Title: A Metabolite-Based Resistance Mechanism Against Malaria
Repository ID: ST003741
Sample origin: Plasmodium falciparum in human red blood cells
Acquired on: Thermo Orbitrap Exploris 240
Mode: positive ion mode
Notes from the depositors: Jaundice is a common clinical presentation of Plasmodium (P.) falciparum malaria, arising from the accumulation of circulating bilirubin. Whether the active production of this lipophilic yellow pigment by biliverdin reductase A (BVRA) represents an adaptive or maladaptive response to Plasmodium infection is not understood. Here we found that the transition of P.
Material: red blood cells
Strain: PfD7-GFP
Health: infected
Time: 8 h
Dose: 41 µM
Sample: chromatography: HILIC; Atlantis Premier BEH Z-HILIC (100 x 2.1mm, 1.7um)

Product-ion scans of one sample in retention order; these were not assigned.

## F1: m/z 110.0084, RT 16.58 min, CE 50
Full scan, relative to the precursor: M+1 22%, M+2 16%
s 50-100%: [44.4481, 59.1775, 82.3312, 94.1655]

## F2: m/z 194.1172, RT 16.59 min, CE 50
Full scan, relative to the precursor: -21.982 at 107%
w 0-15%: [82.9647]
m 15-50%: [58.0652, 107.0493, 194.1177]
s 50-100%: [135.0438]

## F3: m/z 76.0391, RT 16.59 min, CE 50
s 50-100%: [44.6733, 46.3362, 76.0391]

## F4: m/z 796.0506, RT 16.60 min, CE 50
s 50-100%: [631.9825]

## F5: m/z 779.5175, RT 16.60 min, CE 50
s 50-100%: [502.2934, 533.6747, 536.5260, 542.5484, 555.1260, 566.0996, 579.3897, 601.4457, 625.3373, 635.3748, 657.3858, 731.7394]

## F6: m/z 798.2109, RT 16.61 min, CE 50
s 50-100%: [797.4378, 798.3879, 2248.6204]

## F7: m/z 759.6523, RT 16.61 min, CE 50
s 50-100%: [426.1661, 572.0514, 654.3661, 712.9785]

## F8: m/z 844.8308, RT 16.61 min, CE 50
s 50-100%: [527.7959]

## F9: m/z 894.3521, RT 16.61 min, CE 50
s 50-100%: [654.3649, 689.4224, 735.4363]

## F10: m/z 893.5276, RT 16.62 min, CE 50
m 15-50%: [733.4081]
s 50-100%: [654.3571, 764.4072, 767.4470, 893.5264]

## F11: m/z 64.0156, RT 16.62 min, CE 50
s 50-100%: [41.0948, 41.4950, 45.2466, 45.8092, 46.1151, 47.8786, 48.3681, 50.9317, 51.4968, 51.5283, 51.9943, 52.1935, 52.9723, 53.7715, 54.6973, 54.8261, 55.0518, 57.5226]

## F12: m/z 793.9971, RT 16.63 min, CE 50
s 50-100%: [84.0801, 110.0714, 143.9131, 313.2693, 461.7521]

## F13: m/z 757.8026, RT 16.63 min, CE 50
s 50-100%: [756.6022, 897.8110, 1269.6082, 5291.0596]

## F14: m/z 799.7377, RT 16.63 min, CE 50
s 50-100%: [667.3676, 796.4797]

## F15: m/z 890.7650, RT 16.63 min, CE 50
m 15-50%: [467.1883, 524.2520, 538.2239, 553.3105, 636.8505, 637.3172, 655.3605, 656.3693, 667.3591, 696.3705, 706.4130, 708.3901, 724.3743, 732.4113, 737.4119, 749.4366, 750.4334, 768.4350, 769.4409, 772.4235, 772.9215, 795.4084, 807.4192, 820.4824, 860.4551, 866.5034]
s 50-100%: [654.3604, 767.4440]

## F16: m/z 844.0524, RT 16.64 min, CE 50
s 50-100%: [573.7876, 644.3923, 767.4498, 806.4297, 842.1599]

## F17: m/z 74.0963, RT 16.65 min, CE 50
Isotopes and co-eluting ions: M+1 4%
w 0-15%: [46.0650]
s 50-100%: [74.0963]

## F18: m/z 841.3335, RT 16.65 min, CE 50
m 15-50%: [423.9503, 445.2053, 446.2188, 449.2546, 467.1854, 484.2860, 524.2410, 536.2769, 538.2386, 553.3082, 554.2991, 555.2992, 592.3302, 636.8431, 637.3380, 656.3701, 693.3919, 750.4137, 806.4368, 820.4786]
s 50-100%: [654.3582, 767.4462]

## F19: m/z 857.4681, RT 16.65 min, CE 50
s 50-100%: [576.9175, 726.4259]

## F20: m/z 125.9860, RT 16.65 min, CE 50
s 50-100%: [42.3842, 55.1148, 62.8643, 63.1564, 108.0445, 122.2887]

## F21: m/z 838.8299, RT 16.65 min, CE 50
m 15-50%: [129.1021, 252.2286]
s 50-100%: [110.0710, 120.0808]

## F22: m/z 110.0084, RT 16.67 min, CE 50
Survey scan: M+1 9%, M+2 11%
s 50-100%: [43.1971, 44.0625, 76.4426, 86.9926]

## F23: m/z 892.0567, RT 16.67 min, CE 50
m 15-50%: [671.5504, 749.4185]
s 50-100%: [554.3094, 654.3451, 767.4487]

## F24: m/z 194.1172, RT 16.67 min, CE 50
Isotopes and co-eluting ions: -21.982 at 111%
w 0-15%: [54.0376]
m 15-50%: [58.0652, 107.0491, 194.1179]
s 50-100%: [135.0440]

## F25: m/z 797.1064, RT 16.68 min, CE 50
m 15-50%: [459.2280, 553.3104, 601.3420, 653.3431]
s 50-100%: [654.3544, 767.4438]

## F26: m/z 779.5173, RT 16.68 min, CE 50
s 50-100%: [725.9344]

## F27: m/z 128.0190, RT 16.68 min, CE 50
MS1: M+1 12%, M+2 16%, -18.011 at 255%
m 15-50%: [45.0577, 112.8987]
s 50-100%: [82.0652]

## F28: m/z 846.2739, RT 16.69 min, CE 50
s 50-100%: [745.1022]

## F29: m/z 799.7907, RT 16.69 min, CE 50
s 50-100%: [799.3683, 799.5365, 1052.5586, 1702.1222, 3682.9500]

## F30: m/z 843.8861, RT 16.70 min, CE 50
s 50-100%: [492.2477, 767.4424, 772.4111, 826.4326, 832.1219]

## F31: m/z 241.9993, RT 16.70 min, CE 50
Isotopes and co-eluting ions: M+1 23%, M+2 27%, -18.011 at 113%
s 50-100%: [53.9976, 98.5127, 104.5155, 133.3326, 218.9828]

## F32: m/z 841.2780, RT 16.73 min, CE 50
m 15-50%: [400.5418, 466.2802, 467.1845, 524.2493, 538.2238, 553.3153, 566.3140, 772.4256, 824.0696]
s 50-100%: [654.3616, 767.4476]

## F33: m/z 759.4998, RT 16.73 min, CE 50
s 50-100%: [409.0605, 416.6723, 426.5353, 439.8680, 456.1288, 461.9582, 493.5883, 537.4573, 544.9058, 570.7675, 585.3710, 591.0917, 606.0413, 624.5205, 624.6573, 670.5444, 721.8630, 747.2373]

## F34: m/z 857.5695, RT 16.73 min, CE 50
s 50-100%: [461.8005, 832.1891]

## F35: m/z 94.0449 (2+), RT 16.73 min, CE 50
w 0-15%: [50.5158, 59.5211, 71.5298, 83.0379, 149.2912]
m 15-50%: [62.0236, 73.5317, 94.0450]
s 50-100%: [71.0290, 82.5370]

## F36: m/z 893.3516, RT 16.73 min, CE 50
s 50-100%: [408.5059, 782.4297]

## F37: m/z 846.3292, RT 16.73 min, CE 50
m 15-50%: [898.0363]
s 50-100%: [846.4594, 1916.8021, 3120.3188, 3252.1270]

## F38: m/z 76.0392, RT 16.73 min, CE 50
m 15-50%: [46.7302, 66.8109]
s 50-100%: [72.0073, 76.0394]

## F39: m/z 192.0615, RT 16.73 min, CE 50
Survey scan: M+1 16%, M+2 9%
s 50-100%: [57.3092, 60.2973, 94.4779, 114.6718, 184.6356]

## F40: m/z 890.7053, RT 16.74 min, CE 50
m 15-50%: [425.1542, 538.2199, 603.5461, 663.0925, 728.4001, 750.4105, 773.4339, 775.4391]
s 50-100%: [593.3273, 654.3599, 767.4468, 768.4333, 879.8053]

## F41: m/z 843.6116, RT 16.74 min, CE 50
s 50-100%: [781.6539, 794.3568]

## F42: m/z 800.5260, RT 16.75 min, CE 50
s 50-100%: [453.4474, 532.1579]

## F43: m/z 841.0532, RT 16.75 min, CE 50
m 15-50%: [467.1873, 566.3152, 637.3224, 772.9393, 812.6169]
s 50-100%: [553.3100, 654.3630, 767.4468, 839.3913]

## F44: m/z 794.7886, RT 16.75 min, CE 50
s 50-100%: [83.8971, 95.0286, 101.0895, 110.0714, 113.8650, 115.1350, 115.9017, 120.0817, 124.9236, 128.8330, 159.0940, 163.0970, 190.7734, 206.9251, 241.1319, 357.3759, 361.2393, 423.2247, 461.9796, 499.3606, 522.5131, 525.2198, 549.3729, 600.1476, 646.0860, 674.1688, 710.3981, 764.3968]

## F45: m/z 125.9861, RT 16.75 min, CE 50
s 50-100%: [84.9596, 93.9514, 108.0445]

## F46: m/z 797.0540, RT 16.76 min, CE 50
m 15-50%: [637.3275, 718.3914, 734.4091]
s 50-100%: [553.3143, 654.3606, 767.4398, 791.1382]

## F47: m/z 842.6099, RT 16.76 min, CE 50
s 50-100%: [536.2559, 654.3552, 767.4454, 768.4438]

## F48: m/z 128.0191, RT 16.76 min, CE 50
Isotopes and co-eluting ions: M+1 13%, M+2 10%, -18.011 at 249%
m 15-50%: [49.3905, 79.8539]
s 50-100%: [82.0649]

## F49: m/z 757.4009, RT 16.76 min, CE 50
s 50-100%: [428.3710, 457.0182, 553.3219, 582.2983, 655.3547]

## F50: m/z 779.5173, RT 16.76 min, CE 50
s 50-100%: [423.5880, 462.4009, 747.1843]

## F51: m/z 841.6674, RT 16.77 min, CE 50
m 15-50%: [561.3133, 586.3304, 621.3500, 637.3354, 693.3847, 746.3761, 749.4467, 768.4422, 772.4296]
s 50-100%: [553.3036, 654.3601, 767.4426, 772.9197, 820.4890, 838.9084]
